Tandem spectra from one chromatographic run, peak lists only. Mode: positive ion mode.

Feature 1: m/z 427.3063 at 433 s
427.3036 100
144.0852 28
113.0758 25
130.1330 25
123.1196 24
191.0443 24
156.1027 23
425.2257 23
310.2935 22
336.3279 22

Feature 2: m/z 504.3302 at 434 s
504.3274 100
501.3736 67
502.3499 54
501.3408 42
502.3586 26
465.3330 21
231.1325 20
501.2819 18
501.9545 17
443.3420 16

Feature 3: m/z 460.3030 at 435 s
460.3007 100
383.3082 11
210.1111 6
235.1411 6
374.3124 5
133.0876 5
299.1838 5
408.2924 5
457.8297 5
241.1969 5

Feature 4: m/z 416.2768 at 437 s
416.2731 100
339.2915 23
89.0570 21
160.0736 14
201.1619 14
218.1344 14
168.1033 12
133.0900 11
86.1069 11
321.3062 11

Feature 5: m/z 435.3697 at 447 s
435.3701 100
239.1552 62
325.2188 50
133.0860 35
89.0603 28
111.1233 23
189.1277 21
433.2576 19
269.1837 19
135.1146 18

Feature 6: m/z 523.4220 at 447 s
523.4272 100
133.0874 63
327.2016 57
177.1107 48
516.5551 41
197.2195 41
264.2434 37
457.3393 37
114.1359 35
417.2349 35

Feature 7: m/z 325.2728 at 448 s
325.2716 100
159.0865 8
299.3287 7
95.0811 7
260.1664 7
194.1164 7
263.2390 7
243.0417 7
93.0883 6
271.2206 6

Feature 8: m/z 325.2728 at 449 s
325.2720 100
280.8162 6
139.1533 6
272.0699 5
245.2297 5
291.1752 4
259.1700 4
288.1829 4
139.1322 4
301.3731 4

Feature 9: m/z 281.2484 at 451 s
133.0993 100
245.2276 91
83.0834 83
98.1049 77
263.2365 67
243.2295 60
179.1777 53
131.9477 47
111.1187 46
169.1237 46

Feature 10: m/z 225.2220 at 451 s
95.0879 100
105.0373 62
195.1264 61
99.1122 55
81.0707 50
84.0889 43
143.1463 43
161.9920 40
96.0844 39
142.9798 39

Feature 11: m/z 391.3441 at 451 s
195.1250 100
133.0856 93
391.3397 69
135.0591 56
336.7681 51
201.1396 49
338.2260 47
89.0571 45
175.1486 45
389.4349 45

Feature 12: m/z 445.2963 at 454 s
445.3012 100
393.6689 31
210.1140 31
191.1707 30
315.1506 28
384.2084 28
442.3214 27
121.1020 25
412.3211 25
251.0374 23

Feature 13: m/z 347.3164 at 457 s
151.0964 100
151.1211 51
179.0177 48
345.2350 46
133.0715 44
347.3192 43
256.1302 41
266.0990 41
277.1083 41
171.9937 38

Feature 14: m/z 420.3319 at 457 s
171.1390 100
313.2012 25
267.2162 22
389.7956 22
318.1909 19
117.0933 18
273.1956 16
307.1729 16
252.1795 16
405.3601 16

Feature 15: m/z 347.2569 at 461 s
347.2563 100
134.9018 15
345.2434 12
277.2208 12
308.0169 12
278.2085 11
301.1996 10
89.0570 10
294.3323 10
151.0892 9

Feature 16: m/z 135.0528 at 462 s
135.0531 100
108.0839 44
117.9601 35

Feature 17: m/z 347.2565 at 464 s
347.2552 100
301.2068 20
269.2479 20
285.1987 17
263.1585 15
143.0868 15
277.2079 12
235.1261 12
284.9066 11
302.2191 11

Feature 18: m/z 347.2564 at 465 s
347.2566 100
224.1117 17
335.2843 10
139.1109 9
321.3281 9
331.2578 7
212.2415 6
154.9892 6
113.0591 6
207.1468 5

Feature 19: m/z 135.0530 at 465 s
135.0530 100
115.9658 25
96.2893 22
122.3068 21

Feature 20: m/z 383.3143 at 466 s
383.3139 100
338.3431 9
381.2740 6
339.3303 3
234.2273 2
379.6534 2
139.1108 2
313.2542 2
254.2495 2
128.1036 2

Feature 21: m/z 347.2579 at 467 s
347.2567 100
145.1041 15
107.9785 14
331.2141 14
345.1668 12
276.1889 12
303.2433 11
193.1200 10
335.7796 10
191.0692 9

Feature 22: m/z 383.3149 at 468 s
383.3135 100
338.3438 16
381.2762 4
339.3471 4
321.3124 4
97.1028 3
313.2065 2
136.1197 2
303.3085 2
367.3880 2

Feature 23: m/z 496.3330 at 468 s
496.3291 100
494.3334 8
439.3137 7
299.3044 6
135.1261 6
184.0610 5
177.1099 5
381.2770 5
232.1317 5
95.0868 5

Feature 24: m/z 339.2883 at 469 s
339.2885 100
303.2964 10
125.1004 7
321.3133 7
97.1027 7
83.0869 6
96.0863 6
109.1057 6
93.0667 6
143.1295 6

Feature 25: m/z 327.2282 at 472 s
327.2276 100
314.1980 24
311.3068 19
150.1300 18
290.2284 18
107.9681 17
289.1553 17
283.2570 17
248.2501 15
149.1325 15

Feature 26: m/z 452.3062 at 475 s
452.3037 100
381.2981 20
331.1950 20
383.3202 20
92.9827 18
225.2771 18
300.2961 18
121.0999 17
334.3196 17
197.1121 16

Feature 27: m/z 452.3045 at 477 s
452.3017 100
133.0831 25
441.3177 20
211.1415 18
449.3139 18
281.2088 17
283.1733 17
340.7099 17
404.2956 17
243.1158 17

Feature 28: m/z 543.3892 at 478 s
543.3855 100
541.4048 16
541.3658 15
263.1223 10
540.8681 10
139.0777 9
144.0803 9
373.2279 9
338.3460 8
523.6709 8

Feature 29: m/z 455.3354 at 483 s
455.3335 100
363.2065 13
256.2193 13
452.2966 12
249.0467 12
297.2262 12
328.9518 12
161.0439 11
234.2211 11
351.2531 11

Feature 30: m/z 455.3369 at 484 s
455.3346 100
173.1607 12
214.1552 11
341.1107 10
329.1831 10
115.1111 10
353.2916 10
383.6672 9
453.3365 9
215.1639 9

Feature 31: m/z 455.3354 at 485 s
455.3360 100
239.0830 12
452.7749 12
205.1194 12
398.2405 11
453.3288 10
341.2320 10
378.4184 10
388.2623 10
351.2200 9

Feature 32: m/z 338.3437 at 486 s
150.1327 100
156.1402 88
91.9958 86
135.1123 79
212.1922 79
210.1979 77
139.1085 73
321.3163 73
184.8850 68
304.3181 59

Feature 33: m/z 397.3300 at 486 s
397.3291 100
231.1327 6
355.8077 4
313.2011 4
395.7671 4
165.1228 4
195.2428 4
231.8771 4
260.7405 3
269.3271 3

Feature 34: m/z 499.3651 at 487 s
497.3613 100
90.9742 64
226.9522 45
419.3711 41
362.9198 40
489.3709 40
161.1373 35
313.0603 35
208.1180 34
381.2682 34

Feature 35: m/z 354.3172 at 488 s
331.3057 100
354.3163 81
332.3022 49
338.3467 45
144.9962 37
123.1284 33
149.0985 33
113.0758 31
141.1117 29
158.9658 29

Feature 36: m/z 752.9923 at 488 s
752.9927 100
750.0040 36
750.4961 19
750.6451 14
749.5358 12
746.7758 12
685.2423 12
750.9823 11
559.3213 11
236.1333 11

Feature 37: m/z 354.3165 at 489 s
331.3057 100
89.0458 63
181.0833 57
313.2980 56
119.0708 53
131.0899 49
289.2128 45
336.1730 44
147.0824 41
310.3110 38

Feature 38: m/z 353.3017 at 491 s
353.3019 100
331.2962 24
287.1905 15
117.0736 14
233.1571 14
332.3127 13
295.2717 13
308.2546 12
314.2969 12
131.0945 11

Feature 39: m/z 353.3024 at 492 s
353.3047 100
331.3020 10
313.2894 4
351.3379 4
295.3438 3
230.2389 3
249.1256 3
332.3021 3
97.0421 3
246.2241 3

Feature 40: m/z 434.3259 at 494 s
434.3315 100
419.3807 36
252.8654 25
388.3236 23
420.3931 22
432.3600 22
191.0691 21
158.9634 20
420.0873 20
420.3197 19

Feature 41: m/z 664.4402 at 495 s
664.4362 100
661.4823 7
662.4568 5
661.9645 4
653.4478 2
653.9590 2
177.1149 2
614.8647 2
553.3405 2
210.1111 2

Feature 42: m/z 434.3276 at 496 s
388.3113 100
320.8715 77
333.1823 73
166.0494 71
397.3396 63
388.3519 62
367.2812 56
178.1248 52
422.1769 51
163.1558 48

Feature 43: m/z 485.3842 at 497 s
485.3773 100
464.5284 34
483.3581 31
482.3605 27
467.4522 26
465.9784 25
213.9601 23
158.9610 22
267.2001 22
301.2241 21

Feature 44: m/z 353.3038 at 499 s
353.3018 100
351.3494 16
331.3013 14
251.2867 11
315.9493 9
127.1442 9
313.3141 9
314.2935 9
342.8134 9
75.0240 8

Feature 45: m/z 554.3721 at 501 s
554.3716 100
155.0929 9
85.1004 8
331.1849 8
544.3710 8
135.0867 7
89.0570 7
90.0659 7
319.1174 7
543.4109 7

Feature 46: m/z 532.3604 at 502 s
532.3570 100
521.8638 14
226.9552 12
465.3741 10
529.2531 9
199.1223 8
516.9880 8
395.7338 7
530.4846 7
251.1071 7

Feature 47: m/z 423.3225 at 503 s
277.9337 100
225.2446 64
421.3084 63
360.3546 60
421.2258 58
203.1388 53
212.8156 53
369.3122 52
266.2486 51
277.2444 51

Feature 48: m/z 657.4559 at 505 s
657.4563 100
621.4080 33
620.9012 30
620.4266 29
621.3463 18
654.5193 17
151.0625 16
649.9225 16
270.0982 16
304.2417 16

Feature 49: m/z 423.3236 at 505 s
423.3181 100
229.1958 36
421.3441 32
203.0169 31
193.1560 29
153.0540 29
421.2849 28
406.3422 26
95.0869 24
111.0757 23

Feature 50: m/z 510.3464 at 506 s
510.3448 100
330.2742 12
411.4462 10
214.1554 10
287.1505 9
153.1624 8
277.7151 8
487.4425 8
81.0314 8
314.2552 8

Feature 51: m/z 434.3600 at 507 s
434.3595 100
388.3594 36
226.9584 30
179.0048 27
184.8905 27
409.2465 27
282.8796 26
388.3275 26
365.1003 23
291.1649 21

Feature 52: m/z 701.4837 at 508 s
701.4782 100
699.4995 84
226.9498 58
566.8880 49
200.9503 34
430.9302 34
699.4650 34
681.1146 32
141.0880 29
678.0659 29

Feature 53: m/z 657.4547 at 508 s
657.4587 100
513.3544 28
655.3732 25
654.7559 22
616.0879 21
620.9238 21
301.1374 20
342.1982 19
407.3217 19
620.3992 19

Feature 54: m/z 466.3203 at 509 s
466.3148 100
464.2355 21
464.3530 19
221.1374 15
384.8627 14
409.3451 13
463.3557 12
184.0577 12
216.0299 12
147.0772 12

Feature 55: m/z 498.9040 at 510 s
226.9488 100
158.9643 53
497.3277 52
362.9254 38
496.8379 30
466.3258 28
496.8025 27
252.8836 21
267.7783 21
388.3587 21

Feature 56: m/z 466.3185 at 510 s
466.3198 100
464.3546 30
463.3546 25
177.1678 15
111.1217 14
355.3653 13
274.2223 13
214.1724 11
242.0998 11
464.3096 11

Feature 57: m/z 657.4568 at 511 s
657.4604 100
414.8857 32
653.4150 31
532.3730 31
454.3821 29
557.6860 29
655.4719 29
636.6905 28
269.2586 28
636.7256 28

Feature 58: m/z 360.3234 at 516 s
360.3239 100
158.9639 38
280.1858 37
226.9477 32
317.1697 31
122.0428 28
97.0733 24
157.0633 21
90.9761 20
306.3089 20

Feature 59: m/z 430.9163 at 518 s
158.9628 100
226.9535 93
90.9767 44
429.2149 42
362.9279 38
184.8904 34
311.3078 32
363.3585 30
384.3532 30
292.9389 28

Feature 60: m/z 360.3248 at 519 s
360.3290 100
90.9827 42
226.9529 28
144.9987 23
285.2792 18
188.9089 18
158.9657 16
358.3635 16
265.1331 14
357.3026 12

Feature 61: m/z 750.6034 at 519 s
413.2671 100
414.2689 41
301.1432 10
226.9489 10
748.5847 8
322.2018 8
236.1488 8
244.1590 7
449.2204 7
302.1428 7

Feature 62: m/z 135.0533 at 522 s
135.0534 100
85.0620 21
121.0934 21
96.9128 19

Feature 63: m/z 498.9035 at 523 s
226.9492 100
362.9258 88
497.3449 52
497.3790 32
158.9641 29
294.9377 25
162.9377 23
179.1032 22
230.9336 21
249.1759 21

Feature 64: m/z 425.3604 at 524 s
425.3609 100
423.3048 29
382.1808 15
158.9662 13
423.2695 13
381.3414 12
226.9553 12
422.7868 12
353.1834 11
247.2019 10

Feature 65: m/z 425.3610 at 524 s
425.3583 100
117.0717 12
380.9135 12
203.9216 12
287.1566 11
353.1528 10
159.1138 9
227.0687 9
383.1292 9
199.2174 9

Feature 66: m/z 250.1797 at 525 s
250.1783 100
210.7717 25
202.0231 23
229.1112 17

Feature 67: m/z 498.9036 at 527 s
226.9536 100
430.9178 60
90.9785 58
496.8297 40
460.9124 39
451.2961 37
362.9219 35
465.3166 35
226.8527 32
496.3732 32

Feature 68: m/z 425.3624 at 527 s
425.3621 100
193.0893 17
224.9098 17
95.0867 16
263.1964 13
177.1649 12
422.4707 12
253.2352 12
165.1585 11
242.9140 11

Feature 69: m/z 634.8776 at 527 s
226.9504 100
406.3152 96
632.9186 73
498.8963 51
430.9208 50
362.9323 47
632.4382 38
619.2313 37
407.3402 35
291.1945 34

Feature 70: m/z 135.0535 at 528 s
135.0521 100
117.9602 22
118.9733 20
120.0256 19
123.9666 19
107.0629 15

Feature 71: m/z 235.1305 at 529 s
235.1291 100
137.1288 30
192.1650 5

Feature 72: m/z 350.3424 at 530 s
350.3453 100
321.3174 38
145.9152 29
271.2338 27
126.1260 25
184.8851 22
187.7873 22
195.2042 21
129.1052 18
277.1949 18

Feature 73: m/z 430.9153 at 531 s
226.9517 100
90.9768 24
158.9620 23
294.9411 18
362.9268 17
227.9571 16
159.9926 16
429.3798 16
240.1881 13
90.9268 13

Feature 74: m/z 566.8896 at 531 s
226.9505 100
158.9637 55
173.1538 33
214.1638 33
430.9109 32
498.8986 29
115.1196 28
89.0627 26
301.2102 25
564.4058 25

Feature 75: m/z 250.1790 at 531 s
250.1757 100
207.1580 35
109.9696 24

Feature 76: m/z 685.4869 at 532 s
685.4825 100
267.1481 15
679.4503 15
600.3733 14
235.1413 14
419.2278 14
628.4820 14
281.2424 14
436.7632 14
581.8730 13

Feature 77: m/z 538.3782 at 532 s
538.3757 100
228.8044 22
466.1974 22
286.7121 21
384.3802 19
401.3141 18
184.8942 18
406.3437 18
426.3351 18
336.9175 17

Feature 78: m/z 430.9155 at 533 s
226.9520 100
158.9646 34
90.9733 32
429.3649 30
398.6883 21
154.8279 19
429.2882 18
178.0928 18
391.6627 17
429.3926 17

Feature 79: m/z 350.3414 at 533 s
350.3419 100
209.1837 24
348.3163 24
181.8763 21
95.0858 21
213.2012 19
219.2078 17
291.1472 12
348.2103 6

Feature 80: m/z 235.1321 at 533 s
235.1318 100
212.8964 30
220.1075 14

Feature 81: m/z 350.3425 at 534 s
350.3426 100
224.2038 22
114.0848 21
295.6818 19
226.9489 18
281.8931 17
95.0868 16
151.1089 16
123.1174 15
125.1338 15

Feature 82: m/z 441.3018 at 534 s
441.3000 100
341.4116 21
331.2248 20
299.2802 19
435.8574 19
306.9097 18
293.1326 18
158.9659 17
131.0808 16
207.1351 15

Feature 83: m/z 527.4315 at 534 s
527.4253 100
524.3693 14
163.1507 11
495.7626 11
524.8463 11
157.9945 10
168.1137 10
510.2458 10
371.1716 9
455.9563 8

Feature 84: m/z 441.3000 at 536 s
441.2946 100
155.9212 24
372.2180 22
306.9052 21
163.1124 20
439.3624 19
350.3252 18
371.1635 18
263.1190 17
322.1443 16

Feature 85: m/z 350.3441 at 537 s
350.3413 100
226.9595 37
313.6941 35
227.1976 33
265.2528 33
334.1667 33
213.2042 32
169.1416 30
308.2614 26
251.0815 25

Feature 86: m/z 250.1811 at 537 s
250.1794 100
123.9441 20
229.0390 18

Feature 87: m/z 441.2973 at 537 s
441.2988 100
406.8149 18
439.2062 17
202.0373 16
438.3646 15
394.4112 15
229.0240 14
439.3348 13
405.3521 12
215.9282 12

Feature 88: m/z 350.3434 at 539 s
238.2197 100
121.1045 98
235.0989 98
275.0830 98
90.9819 96
226.9463 96
170.1548 94
158.9587 91
163.1434 83
305.0161 81

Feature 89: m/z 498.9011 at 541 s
226.9494 100
158.9634 35
479.3214 24
462.2676 23
227.9567 22
226.8201 19
320.3978 19
90.9780 17
365.3360 17
497.3289 16

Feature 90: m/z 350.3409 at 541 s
350.3398 100
247.2077 18
204.1404 17
114.1336 16
247.0701 16
107.0813 14
282.2839 14
322.3481 13
111.1112 12
321.3134 12

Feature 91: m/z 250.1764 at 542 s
250.1762 100
206.9290 15

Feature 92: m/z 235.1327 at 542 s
235.1320 100
135.0497 26
182.8944 24
159.0135 11

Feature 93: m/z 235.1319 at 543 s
235.1327 100
193.9333 23
136.0524 15
106.9393 4

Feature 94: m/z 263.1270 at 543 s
222.1802 100
128.9536 50
135.0497 44
240.1910 28
261.1325 28

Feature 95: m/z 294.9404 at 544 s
226.9507 100
158.9641 52
227.9525 30
95.0849 27
227.9988 25
90.9769 24
160.9632 24
97.0969 23
235.9196 20
158.8957 20

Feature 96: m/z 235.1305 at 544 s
235.1277 100
218.1521 17
176.0656 16
175.1274 13
107.0155 8

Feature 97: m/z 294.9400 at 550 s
158.9625 100
226.9532 83
90.9750 54
208.9051 30
210.1920 28
235.1384 28
184.0692 26
293.1601 19
247.0516 17
109.9842 4

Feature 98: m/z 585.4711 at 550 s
585.4685 100
158.9623 6
226.9559 6
286.2174 5
303.3127 4
582.9159 4
583.4211 4
445.9430 4
447.9261 4
176.9430 4

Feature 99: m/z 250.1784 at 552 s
250.1786 100
229.0362 63
207.1609 39

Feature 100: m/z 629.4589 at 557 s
173.1540 100
627.4811 39
626.4287 33
565.1367 30
372.2570 26
625.9151 26
560.3055 25
243.1762 25
494.8555 24
117.0934 23

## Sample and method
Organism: Homo sapiens
Acquired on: maXis
Study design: Skin molecules were sampled by swabbing the hands of volunteers and their mobile phones to test whether traces of a person can be detected on objects. Runs cover several hand samples per volunteer plus one phone sample.
This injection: method: C18 reverse phase, ESI positive, maXis; material: hand skin swab; clinical group: healthy; extract: ethanol-water (1:1)
Dataset: Trace detection of skin molecules on objects Volunteers 1-11 MS/MS Data
